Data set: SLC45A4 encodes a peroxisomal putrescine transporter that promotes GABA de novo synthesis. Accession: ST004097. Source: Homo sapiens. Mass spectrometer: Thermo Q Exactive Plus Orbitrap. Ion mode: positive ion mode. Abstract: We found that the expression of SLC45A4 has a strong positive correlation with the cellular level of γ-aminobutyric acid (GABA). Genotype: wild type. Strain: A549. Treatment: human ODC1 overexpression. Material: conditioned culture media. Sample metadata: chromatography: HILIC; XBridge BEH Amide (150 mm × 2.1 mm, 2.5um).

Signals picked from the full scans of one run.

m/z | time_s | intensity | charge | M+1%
126.055 | 956 | 4.2e4 | - | -
98.072 | 956 | 3.9e4 | - | -
181.134 | 957 | 4.1e4 | - | -
156.102 | 958 | 7.3e4 | - | -
173.129 | 958 | 4.3e4 | - | -
269.016 | 958 | 4.3e4 | - | -
169.122 | 959 | 4.1e4 | - | -
139.075 | 959 | 4.7e4 | - | -
141.102 | 959 | 4.4e4 | - | -
134.118 | 959 | 4.4e4 | - | -
437.792 | 959 | 4.2e4 | - | -
200.023 | 959 | 4.1e4 | - | -
240.108 | 960 | 4.1e4 | - | -
234.134 | 960 | 1.7e5 | - | -
305.159 | 960 | 1.3e5 | - | -
172.097 | 960 | 8.3e4 | - | -
606.370 | 960 | 4.9e4 | - | -
245.100 | 960 | 4.0e4 | - | -
414.270 | 960 | 4.5e4 | - | -
181.134 | 960 | 4.0e4 | - | -
183.102 | 961 | 1.3e5 | - | -
240.152 | 961 | 8.8e4 | - | -
110.072 | 961 | 6.8e4 | - | -
259.115 | 961 | 4.0e4 | - | -
163.112 | 962 | 1.0e5 | - | -
185.129 | 962 | 6.3e4 | - | -
446.260 | 962 | 3.9e4 | - | -
217.118 | 962 | 5.5e4 | - | -
433.284 | 962 | 4.4e4 | - | -
239.164 | 962 | 4.3e4 | - | -
195.114 | 963 | 7.8e4 | - | -
208.118 | 963 | 6.3e4 | - | -
190.107 | 963 | 3.9e4 | - | -
211.096 | 963 | 6.7e4 | - | -
201.123 | 963 | 4.9e4 | - | -
281.159 | 963 | 4.3e4 | - | -
76.076 | 963 | 3.8e4 | - | -
214.180 | 963 | 4.5e4 | - | -
182.139 | 963 | 4.3e4 | - | -
209.078 | 963 | 4.1e4 | - | -
268.176 | 963 | 3.8e4 | - | -
139.135 | 964 | 3.8e4 | - | -
180.087 | 964 | 7.5e4 | - | -
313.257 | 965 | 2.1e5 | - | -
210.113 | 965 | 6.6e4 | - | -
143.082 | 965 | 4.8e4 | - | -
451.288 | 965 | 4.0e4 | - | -
130.159 | 965 | 4.0e4 | - | -
207.159 | 965 | 4.1e4 | - | -
223.154 | 965 | 1.3e5 | - | -
175.108 | 965 | 7.0e4 | - | -
227.175 | 965 | 4.8e4 | - | -
202.107 | 965 | 4.5e4 | - | -
125.096 | 965 | 4.1e4 | - | -
224.121 | 965 | 3.9e4 | - | -
134.118 | 966 | 3.8e4 | - | -
254.123 | 966 | 1.2e5 | - | -
224.186 | 966 | 4.2e4 | - | -
288.253 | 966 | 3.7e4 | - | -
345.231 | 966 | 8.7e4 | - | -
256.263 | 966 | 4.0e4 | - | -
255.207 | 966 | 3.9e4 | - | -
168.102 | 967 | 8.1e4 | - | -
87.067 | 967 | 3.9e4 | - | -
206.067 | 967 | 3.9e4 | - | -
250.057 | 967 | 4.5e4 | - | -
120.102 | 967 | 3.8e4 | - | -
169.122 | 967 | 3.8e4 | - | -
171.113 | 967 | 3.8e4 | - | -
186.953 | 968 | 4.4e4 | - | -
272.258 | 968 | 4.1e4 | - | -
371.252 | 968 | 5.9e4 | - | -
429.275 | 968 | 4.6e4 | - | -
302.196 | 968 | 4.5e4 | - | -
168.066 | 968 | 4.2e4 | - | -
205.107 | 968 | 4.0e4 | - | -
227.089 | 968 | 4.0e4 | - | -
101.035 | 969 | 7.2e4 | - | -
126.055 | 969 | 4.0e4 | - | -
724.468 | 970 | 4.1e4 | - | -
216.123 | 970 | 4.0e4 | - | -
175.001 | 970 | 6.4e4 | - | -
197.089 | 970 | 4.2e4 | - | -
212.128 | 970 | 4.0e4 | - | -
142.939 | 971 | 3.8e4 | - | -
179.128 | 972 | 5.3e4 | - | -
84.045 | 972 | 4.7e4 | - | -
190.107 | 972 | 3.8e4 | - | -
173.081 | 972 | 3.8e4 | - | -
213.160 | 972 | 4.4e4 | - | -
341.252 | 972 | 8.8e4 | - | -
227.128 | 972 | 7.7e4 | - | -
162.112 | 972 | 4.4e4 | - | -
202.107 | 972 | 4.4e4 | - | -
446.260 | 972 | 3.8e4 | - | -
103.051 | 973 | 5.4e4 | - | -
139.135 | 973 | 4.6e4 | - | -
168.066 | 973 | 4.2e4 | - | -
255.207 | 973 | 4.1e4 | - | -
256.263 | 973 | 4.0e4 | - | -
150.091 | 974 | 4.2e4 | - | -
195.114 | 975 | 8.2e4 | - | -
135.102 | 975 | 5.3e4 | - | -
269.016 | 975 | 4.4e4 | - | -
146.092 | 975 | 4.0e4 | - | -
198.185 | 975 | 4.5e4 | - | -
171.113 | 975 | 3.9e4 | - | -
144.066 | 976 | 4.1e4 | - | -
98.072 | 976 | 4.1e4 | - | -
194.997 | 976 | 4.9e4 | - | -
230.989 | 976 | 4.1e4 | - | -
216.123 | 977 | 4.3e4 | - | -
194.139 | 977 | 4.1e4 | - | -
206.102 | 977 | 3.9e4 | - | -
214.984 | 977 | 5.9e4 | - | -
327.201 | 977 | 4.3e4 | - | -
239.164 | 977 | 3.9e4 | - | -
301.205 | 978 | 1.1e5 | - | -
207.018 | 978 | 4.3e4 | - | -
183.113 | 978 | 4.3e4 | - | -
407.262 | 978 | 4.1e4 | - | -
208.935 | 978 | 6.1e4 | - | -
128.107 | 978 | 5.1e4 | - | -
213.160 | 978 | 4.0e4 | - | -
261.131 | 978 | 3.9e4 | - | -
328.212 | 978 | 7.3e4 | - | -
446.260 | 979 | 3.9e4 | - | -
186.953 | 979 | 5.0e4 | - | -
200.968 | 979 | 4.7e4 | - | -
158.081 | 980 | 5.5e4 | - | -
296.170 | 980 | 4.8e4 | - | -
201.073 | 980 | 4.3e4 | - | -
125.096 | 980 | 4.1e4 | - | -
272.258 | 980 | 4.1e4 | - | -
181.170 | 980 | 4.0e4 | - | -
181.122 | 981 | 3.9e4 | - | -
160.062 | 981 | 3.8e4 | - | -
121.065 | 981 | 7.1e4 | - | -
302.196 | 981 | 4.4e4 | - | -
146.092 | 981 | 3.8e4 | - | -
194.147 | 981 | 5.0e4 | - | -
139.112 | 981 | 3.8e4 | - | -
256.263 | 982 | 4.6e4 | - | -
198.185 | 982 | 4.3e4 | - | -
162.112 | 982 | 3.8e4 | - | -
606.369 | 982 | 4.4e4 | - | -
213.148 | 982 | 4.0e4 | - | -
151.087 | 983 | 5.3e4 | - | -
218.139 | 983 | 4.9e4 | - | -
259.115 | 983 | 4.5e4 | - | -
268.175 | 983 | 4.5e4 | - | -
433.284 | 983 | 4.4e4 | - | -
278.211 | 983 | 4.4e4 | - | -
266.123 | 983 | 4.3e4 | - | -
202.107 | 983 | 4.5e4 | - | -
414.270 | 983 | 4.3e4 | - | -
252.189 | 983 | 4.0e4 | - | -
219.123 | 983 | 9.1e4 | - | -
280.175 | 983 | 5.0e4 | - | -
343.646 | 983 | 4.3e4 | - | -
240.108 | 983 | 4.1e4 | - | -
239.164 | 983 | 3.9e4 | - | -
280.162 | 984 | 1.4e5 | - | -
214.180 | 984 | 4.7e4 | - | -
255.206 | 984 | 4.0e4 | - | -
182.139 | 984 | 3.8e4 | - | -
271.079 | 984 | 1.5e5 | - | -
207.159 | 984 | 4.1e4 | - | -
206.102 | 984 | 4.0e4 | - | -
227.089 | 984 | 3.9e4 | - | -
206.129 | 984 | 3.8e4 | - | -
192.123 | 986 | 8.5e4 | - | -
195.114 | 986 | 8.1e4 | - | -
211.096 | 986 | 6.8e4 | - | -
173.079 | 986 | 5.0e4 | - | -
176.092 | 986 | 4.6e4 | - | -
429.275 | 986 | 4.4e4 | - | -
354.264 | 986 | 4.1e4 | - | -
115.062 | 986 | 3.9e4 | - | -
328.145 | 986 | 6.8e4 | - | -
185.117 | 986 | 5.9e4 | - | -
224.186 | 986 | 4.2e4 | - | -
162.113 | 986 | 4.2e4 | - | -
144.927 | 986 | 4.1e4 | - | -
190.107 | 986 | 3.8e4 | - | -
281.159 | 986 | 4.4e4 | - | -
100.051 | 986 | 4.1e4 | - | -
395.239 | 988 | 3.8e4 | - | -
212.128 | 988 | 4.8e4 | - | -
103.132 | 988 | 4.1e4 | - | -
201.073 | 988 | 4.1e4 | - | -
167.107 | 989 | 6.6e4 | - | -
98.061 | 989 | 6.0e4 | - | -
262.165 | 989 | 5.5e4 | - | -
216.159 | 989 | 4.1e4 | - | -
255.207 | 989 | 4.0e4 | - | -
160.062 | 989 | 3.8e4 | - | -
272.170 | 989 | 1.8e5 | - | -
144.066 | 989 | 4.3e4 | - | -
219.134 | 990 | 1.8e5 | - | -
168.066 | 990 | 4.6e4 | - | -
111.067 | 990 | 4.2e4 | - | -
196.097 | 990 | 7.7e4 | - | -
100.051 | 990 | 4.0e4 | - | -
213.148 | 991 | 4.3e4 | - | -
186.149 | 991 | 4.0e4 | - | -
206.129 | 991 | 4.3e4 | - | -
437.792 | 991 | 4.1e4 | - | -
207.018 | 991 | 4.2e4 | - | -
124.040 | 991 | 4.1e4 | - | -
278.211 | 991 | 4.0e4 | - | -
336.202 | 991 | 4.0e4 | - | -
158.056 | 991 | 3.9e4 | - | -
209.129 | 992 | 8.6e4 | - | -
404.249 | 992 | 7.1e4 | - | -
171.102 | 992 | 6.8e4 | - | -
302.269 | 992 | 5.3e4 | - | -
451.288 | 992 | 4.7e4 | - | -
261.131 | 992 | 4.2e4 | - | -
228.159 | 992 | 4.0e4 | - | -
240.108 | 992 | 3.8e4 | - | -
117.030 | 992 | 4.0e4 | - | -
86.061 | 993 | 1.7e5 | - | -
181.134 | 993 | 4.3e4 | - | -
432.281 | 993 | 2.0e5 | - | -
230.175 | 993 | 6.9e4 | - | -
126.055 | 993 | 4.4e4 | - | -
230.989 | 993 | 3.8e4 | - | -
179.118 | 993 | 4.0e4 | - | -
126.091 | 993 | 4.0e4 | - | -
95.086 | 994 | 5.3e4 | - | -
213.160 | 994 | 4.4e4 | - | -
371.252 | 995 | 6.2e4 | - | -
150.113 | 995 | 5.1e4 | - | -
240.925 | 995 | 3.9e4 | - | -
724.469 | 995 | 3.9e4 | - | -
195.114 | 995 | 7.4e4 | - | -
213.148 | 995 | 4.0e4 | - | -
206.129 | 995 | 3.8e4 | - | -
190.107 | 995 | 4.0e4 | - | -
125.096 | 996 | 3.8e4 | - | -
196.133 | 996 | 4.0e4 | - | -
222.149 | 997 | 4.3e4 | - | -
160.062 | 997 | 3.8e4 | - | -
283.175 | 997 | 1.6e5 | - | -
360.223 | 997 | 1.3e5 | - | -
211.096 | 997 | 7.0e4 | - | -
109.102 | 997 | 5.3e4 | - | -
246.170 | 997 | 3.9e4 | - | -
247.034 | 997 | 3.8e4 | - | -
481.317 | 998 | 7.7e4 | - | -
171.113 | 998 | 4.6e4 | - | -
354.264 | 998 | 4.2e4 | - | -
214.180 | 998 | 4.1e4 | - | -
302.196 | 998 | 4.1e4 | - | -
201.123 | 998 | 4.7e4 | - | -
173.081 | 998 | 4.2e4 | - | -
97.065 | 998 | 6.3e4 | - | -
503.330 | 998 | 4.7e4 | - | -
228.159 | 999 | 3.8e4 | - | -
288.253 | 999 | 3.8e4 | - | -
153.103 | 999 | 3.8e4 | - | -
162.112 | 999 | 4.3e4 | - | -
137.096 | 999 | 3.9e4 | - | -
190.107 | 999 | 3.8e4 | - | -
155.107 | 1000 | 5.9e4 | - | -
128.107 | 1000 | 4.8e4 | - | -
238.092 | 1000 | 5.6e4 | - | -
187.144 | 1000 | 4.6e4 | - | -
166.051 | 1000 | 4.1e4 | - | -
261.131 | 1000 | 3.8e4 | - | -
193.118 | 1001 | 5.5e4 | - | -
205.107 | 1001 | 4.7e4 | - | -
183.113 | 1001 | 4.6e4 | - | -
111.067 | 1001 | 3.9e4 | - | -
186.149 | 1001 | 4.9e4 | - | -
429.275 | 1001 | 4.7e4 | - | -
227.089 | 1001 | 4.2e4 | - | -
606.369 | 1001 | 3.9e4 | - | -
206.102 | 1001 | 3.8e4 | - | -
119.086 | 1002 | 8.7e4 | - | -
211.096 | 1002 | 7.1e4 | - | -
193.123 | 1002 | 3.8e4 | - | -
111.081 | 1002 | 8.5e4 | - | -
195.114 | 1002 | 7.6e4 | - | -
724.468 | 1002 | 4.2e4 | - | -
173.129 | 1002 | 4.1e4 | - | -
124.097 | 1003 | 9.8e4 | - | -
112.076 | 1003 | 6.9e4 | - | -
211.096 | 1003 | 5.7e4 | - | -
198.185 | 1003 | 4.1e4 | - | -
376.211 | 1003 | 5.2e4 | - | -
200.989 | 1003 | 4.8e4 | - | -
206.129 | 1003 | 4.3e4 | - | -
124.039 | 1003 | 3.9e4 | - | -
311.206 | 1004 | 1.4e5 | - | -
451.288 | 1004 | 5.0e4 | - | -
213.148 | 1004 | 4.4e4 | - | -
194.997 | 1004 | 3.8e4 | - | -
201.123 | 1005 | 4.3e4 | - | -
272.258 | 1005 | 3.9e4 | - | -
267.120 | 1005 | 6.5e4 | - | -
278.211 | 1005 | 4.3e4 | - | -
247.034 | 1005 | 4.1e4 | - | -
246.170 | 1005 | 3.9e4 | - | -
190.107 | 1006 | 4.1e4 | - | -
142.086 | 1006 | 6.2e4 | - | -
562.343 | 1006 | 5.8e4 | - | -
429.275 | 1006 | 5.1e4 | - | -
244.227 | 1006 | 4.8e4 | - | -
141.091 | 1006 | 4.6e4 | - | -
153.102 | 1006 | 4.1e4 | - | -
255.207 | 1007 | 4.2e4 | - | -
354.264 | 1007 | 4.2e4 | - | -
150.076 | 1007 | 5.9e4 | - | -
281.159 | 1007 | 4.9e4 | - | -
123.117 | 1007 | 4.6e4 | - | -
115.076 | 1007 | 8.3e4 | - | -
433.284 | 1007 | 4.1e4 | - | -
166.086 | 1008 | 1.1e5 | - | -
548.364 | 1008 | 1.1e5 | - | -
680.442 | 1008 | 7.0e4 | - | -
503.330 | 1008 | 4.2e4 | - | -
213.160 | 1008 | 4.2e4 | - | -
414.270 | 1008 | 4.0e4 | - | -
239.163 | 1008 | 3.9e4 | - | -
225.110 | 1008 | 3.8e4 | - | -
166.052 | 1008 | 5.1e4 | - | -
211.096 | 1009 | 6.2e4 | - | -
184.118 | 1009 | 8.4e4 | - | -
144.066 | 1009 | 3.8e4 | - | -
207.159 | 1010 | 4.4e4 | - | -
84.045 | 1010 | 4.0e4 | - | -
181.134 | 1011 | 5.1e4 | - | -
220.925 | 1011 | 1.6e5 | - | -
636.417 | 1011 | 8.6e4 | - | -
211.133 | 1011 | 4.6e4 | - | -
433.284 | 1011 | 4.2e4 | - | -
446.260 | 1011 | 4.1e4 | - | -
124.040 | 1011 | 4.0e4 | - | -
162.113 | 1011 | 3.8e4 | - | -
177.112 | 1011 | 7.6e4 | - | -
211.096 | 1011 | 6.4e4 | - | -
126.066 | 1011 | 4.8e4 | - | -
327.201 | 1011 | 4.4e4 | - | -
256.263 | 1011 | 4.4e4 | - | -
194.139 | 1011 | 4.2e4 | - | -
228.150 | 1012 | 4.9e4 | - | -
503.330 | 1013 | 5.3e4 | - | -
564.359 | 1013 | 5.2e4 | - | -
139.075 | 1013 | 4.6e4 | - | -
205.107 | 1013 | 4.4e4 | - | -
206.102 | 1013 | 4.2e4 | - | -
246.170 | 1013 | 4.0e4 | - | -
213.148 | 1013 | 4.0e4 | - | -
407.262 | 1013 | 3.8e4 | - | -
242.175 | 1013 | 1.2e5 | - | -
172.133 | 1013 | 8.1e4 | - | -
107.967 | 1013 | 4.2e4 | - | -
123.081 | 1014 | 9.5e4 | - | -
120.102 | 1014 | 4.3e4 | - | -
97.040 | 1014 | 1.6e5 | - | -
211.096 | 1014 | 5.2e4 | - | -
99.081 | 1014 | 4.9e4 | - | -
184.889 | 1016 | 3.8e4 | - | -
134.118 | 1016 | 4.2e4 | - | -
96.045 | 1016 | 1.2e5 | - | -
211.095 | 1016 | 5.6e4 | - | -
280.175 | 1016 | 4.1e4 | - | -
201.123 | 1016 | 4.0e4 | - | -
183.113 | 1016 | 4.0e4 | - | -
253.044 | 1016 | 3.9e4 | - | -
153.103 | 1016 | 3.8e4 | - | -
225.110 | 1017 | 4.4e4 | - | -
196.133 | 1017 | 4.0e4 | - | -
151.087 | 1017 | 4.2e4 | - | -
198.185 | 1017 | 3.8e4 | - | -
351.178 | 1018 | 5.6e4 | - | -
214.180 | 1018 | 4.3e4 | - | -
433.284 | 1018 | 3.8e4 | - | -
395.239 | 1018 | 3.9e4 | - | -
195.114 | 1018 | 8.1e4 | - | -
244.227 | 1018 | 4.1e4 | - | -
228.159 | 1018 | 3.9e4 | - | -
77.113 | 1019 | 7.6e4 | - | -
125.032 | 1019 | 5.7e4 | - | -
123.117 | 1019 | 4.1e4 | - | -
178.022 | 1019 | 1.5e5 | - | -
87.067 | 1019 | 5.0e4 | - | -
216.159 | 1019 | 4.2e4 | - | -
211.096 | 1020 | 6.0e4 | - | -
76.095 | 1020 | 3.8e4 | - | -
164.930 | 1021 | 1.7e5 | - | -
219.110 | 1021 | 4.7e4 | - | -
212.128 | 1021 | 4.6e4 | - | -
222.170 | 1021 | 3.9e4 | - | -
276.196 | 1021 | 4.2e4 | - | -
162.113 | 1021 | 4.2e4 | - | -
451.288 | 1022 | 4.1e4 | - | -
206.129 | 1022 | 3.9e4 | - | -
